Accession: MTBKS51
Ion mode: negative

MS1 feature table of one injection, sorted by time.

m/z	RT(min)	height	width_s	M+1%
492.111	3.70	6.4e1	3	-
225.074	3.70	1.4e1	3	-
306.079	3.71	4.2e1	3	-
351.122	3.72	5.9e1	3	-
134.992	3.72	1.0e1	7	-
870.119	3.74	6.5e1	4	-
860.110	3.74	2.2e1	4	-
103.924	3.74	1.2e1	4	-
162.894	3.74	9.1e0	5	-
840.142	3.75	7.3e1	3	-
857.147	3.75	5.9e1	3	-
803.203	3.75	4.2e1	3	-
502.134	3.75	2.0e1	4	-
843.119	3.75	1.9e1	4	-
1153.313	3.75	1.6e1	5	-
777.297	3.75	8.5e0	4	-
841.134	3.75	5.6e1	4	-
1139.225	3.75	3.1e1	3	-
794.128	3.75	2.1e1	3	-
836.142	3.75	1.7e1	3	-
829.126	3.75	1.3e1	4	-
567.216	3.75	1.2e1	3	-
917.256	3.76	2.6e1	4	-
161.047	3.76	2.4e1	3	-
358.029	3.76	1.7e1	6	-
443.999	3.77	6.6e1	3	-
449.055	3.77	2.4e1	4	-
337.152	3.81	3.3e1	3	-
434.063	3.82	6.1e1	4	-
389.129	3.82	5.2e1	4	-
134.989	3.82	1.2e1	8	-
396.172	3.83	6.9e1	3	-
447.051	3.83	6.7e1	3	-
553.193	3.83	2.0e1	6	-
858.315	3.83	1.3e1	5	-
206.975	3.83	1.3e1	5	-
1019.375	3.83	1.3e1	4	-
295.087	3.84	6.6e1	4	-
528.038	3.84	6.2e1	2	-
485.042	3.84	5.9e1	4	-
841.197	3.84	5.4e1	3	30
529.030	3.84	4.9e1	3	-
822.154	3.84	4.6e1	3	-
861.131	3.84	4.5e1	3	-
970.082	3.84	4.1e1	2	-
515.071	3.84	3.3e1	6	-
427.106	3.84	2.5e1	4	40
785.183	3.84	1.6e1	5	-
769.219	3.85	6.6e1	4	-
874.173	3.85	5.4e1	4	-
179.072	3.85	4.9e1	3	-
116.930	3.85	4.9e1	17	-
207.060	3.85	4.2e1	3	-
439.036	3.85	3.5e1	4	-
607.161	3.85	3.4e1	3	-
453.102	3.85	3.4e1	5	-
277.075	3.85	2.7e1	4	-
521.020	3.85	2.0e1	4	-
647.961	3.85	1.2e1	4	-
161.051	3.85	1.0e1	5	-
924.075	3.86	4.1e1	3	-
770.232	3.86	2.3e1	5	-
193.053	3.86	2.1e1	5	-
511.983	3.86	1.9e1	3	-
492.105	3.88	2.8e1	4	-
183.018	3.88	1.3e1	5	-
146.941	3.88	9.0e0	3	-
700.228	3.89	4.9e1	3	-
537.199	3.90	3.5e1	3	-
102.953	3.90	2.3e1	4	-
421.995	3.91	2.7e1	3	-
977.112	3.93	6.6e1	3	-
557.019	3.93	6.5e1	4	-
503.129	3.93	1.3e1	5	-
956.141	3.94	7.6e1	3	-
577.985	3.94	6.3e1	4	-
499.052	3.94	4.1e1	5	-
627.953	3.94	3.7e1	3	-
862.168	3.94	3.6e1	3	-
532.990	3.94	2.9e1	4	-
115.922	3.94	1.6e1	4	-
483.066	3.95	7.6e1	4	-
475.051	3.95	3.9e1	3	-
512.054	3.95	2.7e1	5	-
515.014	3.95	2.1e1	4	-
791.064	3.95	1.2e1	3	-
531.983	3.95	1.2e1	4	-
103.926	3.95	9.1e0	5	-
501.128	3.96	4.0e1	2	-
491.051	3.96	1.9e1	4	-
811.257	3.96	7.1e0	3	-
551.180	3.97	7.1e1	6	-
447.054	3.97	4.5e1	11	-
785.213	3.97	7.3e1	3	-
739.211	3.97	4.5e1	3	-
874.148	3.98	4.3e1	3	-
917.253	3.98	2.7e1	4	-
190.031	3.99	4.6e1	4	-
578.146	3.99	2.7e1	3	-
1255.351	3.99	2.0e1	4	-
